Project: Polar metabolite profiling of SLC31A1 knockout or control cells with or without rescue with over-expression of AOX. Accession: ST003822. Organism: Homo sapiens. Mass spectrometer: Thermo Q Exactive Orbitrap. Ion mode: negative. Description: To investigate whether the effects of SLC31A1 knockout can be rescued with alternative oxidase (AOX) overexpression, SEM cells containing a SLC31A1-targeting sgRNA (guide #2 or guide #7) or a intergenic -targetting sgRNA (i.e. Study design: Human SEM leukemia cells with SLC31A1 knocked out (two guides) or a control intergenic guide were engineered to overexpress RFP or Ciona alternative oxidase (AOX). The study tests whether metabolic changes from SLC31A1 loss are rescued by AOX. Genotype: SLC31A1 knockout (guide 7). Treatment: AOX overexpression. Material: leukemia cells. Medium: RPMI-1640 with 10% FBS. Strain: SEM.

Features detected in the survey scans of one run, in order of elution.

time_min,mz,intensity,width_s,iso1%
8.66,379.070,1.8e5,4,-
8.66,362.042,1.6e5,4,-
8.66,451.091,1.6e5,4,-
8.66,389.034,1.2e5,7,-
8.66,445.101,1.2e5,4,-
8.66,278.999,1.1e5,6,-
8.66,465.068,1.1e5,7,-
8.66,283.046,9.6e4,4,-
8.66,96.009,9.6e4,9,-
8.66,297.048,8.9e4,7,-
8.66,299.041,7.8e4,4,-
8.66,378.074,7.2e4,7,-
8.69,189.004,6.0e5,12,-
8.69,76.970,4.9e5,31,-
8.69,102.020,3.9e5,33,-
8.69,318.052,3.0e5,6,-
8.69,110.025,2.9e5,30,-
8.69,86.000,2.9e5,4,-
8.69,393.068,2.3e5,4,23
8.69,226.018,2.0e5,7,-
8.69,263.002,1.8e5,9,-
8.69,417.068,1.6e5,6,-
8.69,382.064,1.2e5,12,-
8.69,350.975,1.1e5,4,-
8.69,539.124,1.1e5,4,-
8.69,448.079,1.1e5,12,-
8.69,413.095,9.8e4,10,-
8.69,399.079,9.3e4,6,-
8.70,348.063,9.7e5,6,-
8.70,347.043,8.7e5,10,-
8.70,449.075,4.8e5,14,-
8.70,381.106,1.1e5,30,-
8.70,607.940,8.0e4,31,-
8.71,88.988,3.5e5,27,-
8.71,73.029,3.0e5,7,-
8.71,479.086,2.4e5,4,-
8.71,374.081,2.2e5,4,-
8.71,331.050,2.0e5,10,-
8.71,379.052,1.9e5,4,-
8.71,407.064,1.7e5,7,-
8.71,391.052,1.6e5,7,-
8.71,429.049,1.6e5,10,-
8.71,557.143,1.4e5,7,-
8.71,471.099,1.3e5,4,-
8.73,432.128,5.1e5,10,-
8.73,72.993,3.2e5,16,-
8.73,351.093,3.1e5,35,-
8.73,102.028,2.5e5,6,-
8.73,450.076,2.1e5,4,-
8.73,411.079,2.1e5,7,-
8.73,323.024,2.1e5,4,-
8.73,376.006,2.1e5,15,-
8.75,271.004,2.7e5,10,-
8.76,393.014,7.0e5,4,-
8.76,619.100,2.6e5,19,-
8.76,320.064,2.5e5,4,-
8.78,437.021,1.3e5,38,-
8.78,126.003,1.0e6,10,-
8.78,436.082,9.0e5,4,-
8.78,253.002,9.0e5,9,-
8.78,375.003,7.6e5,20,-
8.78,340.061,6.2e5,18,-
8.78,489.069,5.5e5,10,-
8.78,263.041,3.9e5,23,-
8.78,277.944,3.7e5,4,-
8.78,608.161,3.2e5,16,-
8.78,426.096,2.8e5,4,-
8.78,322.049,2.7e5,4,-
8.78,350.050,2.7e5,4,-
8.81,174.733,6.9e5,6,-
8.81,322.022,6.3e5,15,-
8.81,467.106,3.7e5,9,-
8.81,361.078,3.6e5,4,-
8.81,283.067,3.6e5,4,-
8.83,211.002,1.1e6,22,-
8.83,365.037,7.3e5,9,-
8.83,349.042,3.5e5,6,-
8.83,355.052,2.9e5,4,-
8.85,572.002,8.3e4,9,-
8.86,175.315,9.0e5,18,-
8.86,471.071,6.6e5,11,15
8.86,264.073,6.3e5,9,-
8.86,73.029,5.7e5,13,-
8.86,456.087,3.6e5,19,-
8.86,233.031,3.6e5,4,-
8.86,665.121,2.7e5,4,-
8.88,75.009,1.4e6,36,-
8.88,155.000,1.4e6,7,-
8.88,80.965,1.4e6,413,-
8.88,131.035,1.2e6,31,-
8.88,152.989,1.1e6,13,-
8.88,335.043,1.1e6,3,-
8.88,334.047,6.3e5,4,-
8.88,363.038,4.9e5,4,-
8.88,361.048,4.3e5,24,-
8.88,345.084,4.0e5,4,-
8.88,276.987,3.8e5,4,-
8.88,321.082,3.4e5,4,-
8.88,260.993,3.4e5,4,-
8.88,366.970,3.3e5,4,-
